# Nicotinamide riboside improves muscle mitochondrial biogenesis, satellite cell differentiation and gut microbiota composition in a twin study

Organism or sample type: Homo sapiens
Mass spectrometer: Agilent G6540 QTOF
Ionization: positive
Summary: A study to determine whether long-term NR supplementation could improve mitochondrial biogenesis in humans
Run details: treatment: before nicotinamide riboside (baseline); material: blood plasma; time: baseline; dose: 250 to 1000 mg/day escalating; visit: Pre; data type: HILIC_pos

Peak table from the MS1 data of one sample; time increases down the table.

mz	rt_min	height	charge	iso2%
289.293	3.76	6.3e2	-	-
615.488	3.76	6.2e2	-	-
378.321	3.76	5.4e2	-	-
408.368	3.77	2.4e3	-	-
424.363	3.77	2.3e3	-	-
439.382	3.77	1.4e3	-	-
453.397	3.77	8.3e2	-	-
454.372	3.77	4.5e2	-	-
663.454	3.78	1.9e3	-	-
243.135	3.78	5.1e2	-	-
672.526	3.78	4.6e2	-	-
284.295	3.79	2.4e3	-	-
311.315	3.79	1.1e3	-	-
199.128	3.79	7.7e2	-	-
202.917	3.79	4.2e2	-	-
164.074	3.80	1.1e3	-	-
114.055	3.80	8.5e2	-	-
96.922	3.80	8.0e2	-	-
409.371	3.80	7.1e2	-	-
147.050	3.80	5.4e2	-	-
150.127	3.80	4.2e2	-	-
226.178	3.81	7.0e2	-	-
394.314	3.81	5.1e2	-	-
213.136	3.81	4.2e2	-	-
408.332	3.82	5.3e2	-	-
422.349	3.82	4.7e2	-	-
571.460	3.83	9.3e2	-	-
336.312	3.83	9.1e2	-	-
585.477	3.83	4.8e2	-	-
226.159	3.84	1.1e3	-	-
322.285	3.84	8.1e2	-	-
440.378	3.84	5.3e2	-	-
157.170	3.84	4.8e2	-	-
188.139	3.85	1.4e3	-	-
195.185	3.85	7.0e2	-	-
380.337	3.86	1.7e3	-	-
227.171	3.86	1.2e3	-	-
658.509	3.86	9.8e2	-	-
425.367	3.86	8.2e2	-	-
644.494	3.86	7.5e2	-	-
111.055	3.86	4.2e2	-	-
208.134	3.86	4.1e2	-	-
202.155	3.87	2.3e3	-	-
287.196	3.87	1.7e3	-	-
166.085	3.87	1.0e3	-	-
237.231	3.87	7.0e2	-	-
484.412	3.87	5.3e2	-	-
126.109	3.87	4.9e2	-	-
223.217	3.87	4.7e2	-	-
513.423	3.88	8.2e2	-	-
628.499	3.88	6.7e2	-	-
702.535	3.88	6.3e2	-	-
497.423	3.89	7.9e2	-	-
337.317	3.89	6.1e2	-	-
283.177	3.89	5.1e2	-	-
153.139	3.89	3.9e2	-	-
464.191	3.90	9.4e2	-	-
98.919	3.90	4.5e2	-	-
556.442	3.91	1.5e3	1	-
224.130	3.91	5.5e2	-	-
392.289	3.91	5.4e2	-	-
422.348	3.91	4.3e2	-	-
528.436	3.92	5.4e2	-	-
410.347	3.92	4.7e2	-	-
257.223	3.92	4.6e2	-	-
123.055	3.92	4.2e2	-	-
398.371	3.92	4.0e2	-	-
227.174	3.93	1.2e3	-	-
244.192	3.93	1.0e3	-	-
316.321	3.93	7.3e2	-	-
672.519	3.93	5.5e2	-	-
288.290	3.94	2.1e3	-	-
363.311	3.94	7.5e2	-	-
565.565	3.94	7.4e2	-	-
262.252	3.94	4.4e2	-	-
484.404	3.94	4.3e2	-	-
384.347	3.95	1.1e3	-	-
200.128	3.95	5.3e2	-	-
659.511	3.95	4.9e2	-	-
300.201	3.95	4.3e2	-	-
604.385	3.95	3.9e2	-	-
468.389	3.96	2.3e3	-	-
141.066	3.96	1.6e3	-	-
377.326	3.96	1.3e3	-	-
382.378	3.96	7.9e2	-	-
224.177	3.96	4.6e2	-	-
572.456	3.96	4.0e2	-	-
402.098	3.97	8.9e2	-	-
351.329	3.97	6.8e2	-	-
107.070	3.97	5.9e2	-	-
229.197	3.97	5.6e2	-	-
350.290	3.97	5.1e2	-	-
171.149	3.97	4.4e2	-	-
347.314	3.97	4.3e2	-	-
308.294	3.98	1.7e3	1	-
614.483	3.98	1.4e3	1	-
707.492	3.98	9.4e2	-	-
158.068	3.98	6.2e2	-	-
538.538	3.98	5.3e2	-	-
412.233	3.98	4.8e2	-	-
392.286	3.98	4.2e2	-	-
363.317	3.98	4.2e2	-	-
210.160	3.98	3.9e2	-	-
664.456	3.99	9.5e2	1	-
158.154	3.99	8.0e2	-	-
358.092	3.99	6.2e2	-	-
256.176	3.99	4.8e2	-	-
378.325	4.00	5.9e2	-	-
385.348	4.00	4.8e2	-	-
300.206	4.00	4.5e2	-	-
228.196	4.01	2.0e3	-	-
266.223	4.01	8.3e2	-	-
131.162	4.01	5.5e2	-	-
267.227	4.01	5.0e2	-	-
189.052	4.01	4.1e2	-	-
496.421	4.02	2.1e3	-	-
192.139	4.03	1.9e3	-	-
312.325	4.03	9.8e2	-	-
239.150	4.03	8.0e2	-	-
199.130	4.03	7.7e2	-	-
295.209	4.03	4.4e2	-	-
209.138	4.03	4.1e2	-	-
570.457	4.04	2.3e3	-	-
192.103	4.04	4.4e2	-	-
395.356	4.05	1.3e3	-	-
243.287	4.05	1.1e3	-	-
601.471	4.05	4.4e2	-	-
454.366	4.05	3.9e2	-	-
257.148	4.07	1.5e3	-	-
273.121	4.07	7.3e2	-	-
391.342	4.08	6.0e2	-	-
157.133	4.09	7.5e2	-	-
181.170	4.10	4.3e2	-	-
484.406	4.11	5.7e2	-	-
325.200	4.11	5.6e2	-	-
295.213	4.11	5.3e2	-	-
363.310	4.11	5.1e2	-	-
223.216	4.11	4.6e2	-	-
174.125	4.12	7.5e2	-	-
145.985	4.12	5.4e2	-	-
453.344	4.12	4.8e2	-	-
251.187	4.13	4.4e2	-	-
126.111	4.13	4.1e2	-	-
125.107	4.14	2.3e3	-	-
469.393	4.14	7.9e2	-	-
152.070	4.14	6.8e2	-	-
309.228	4.14	4.6e2	-	-
151.096	4.15	2.1e3	-	-
239.151	4.15	1.2e3	-	-
242.221	4.15	7.7e2	-	-
336.315	4.15	7.5e2	-	-
202.181	4.15	4.5e2	-	-
143.118	4.16	1.2e3	-	-
541.453	4.16	4.6e2	-	-
746.563	4.16	4.0e2	-	-
339.345	4.17	1.1e3	-	-
175.144	4.17	7.3e2	-	-
146.093	4.17	6.8e2	-	-
363.308	4.17	6.3e2	1	-
923.014	4.17	6.3e2	-	-
62.060	4.17	5.5e2	-	-
538.536	4.17	4.8e2	-	-
170.129	4.17	4.6e2	-	-
175.072	4.18	1.2e3	-	-
114.065	4.18	1.0e3	-	-
679.512	4.18	9.9e2	1	-
109.075	4.18	6.0e2	-	-
155.118	4.19	8.2e2	-	-
224.132	4.19	5.7e2	-	-
601.471	4.19	4.0e2	-	-
122.054	4.20	6.1e2	-	-
139.049	4.20	5.5e2	-	-
283.174	4.20	4.6e2	-	-
84.081	4.21	2.1e3	-	-
239.148	4.21	6.2e2	-	-
257.222	4.21	5.4e2	-	-
272.234	4.21	4.8e2	-	-
213.197	4.21	4.6e2	-	-
103.054	4.23	8.3e2	-	-
513.418	4.23	7.0e2	-	-
243.135	4.23	5.4e2	-	-
282.280	4.23	5.3e2	-	-
258.109	4.24	1.9e3	1	-
496.339	4.24	9.0e2	-	-
210.050	4.24	8.2e2	-	-
158.154	4.24	6.7e2	-	-
213.143	4.24	5.5e2	-	-
126.064	4.24	5.5e2	-	-
346.128	4.24	4.5e2	-	-
131.049	4.25	2.3e3	1	-
149.060	4.25	1.9e3	-	-
828.533	4.25	1.1e3	1	-
246.108	4.25	9.9e2	-	-
156.114	4.25	8.0e2	-	-
529.219	4.25	7.7e2	-	-
111.092	4.25	6.4e2	-	-
432.180	4.25	5.2e2	-	-
244.263	4.25	4.2e2	-	-
386.121	4.25	4.1e2	-	-
396.355	4.25	4.1e2	-	-
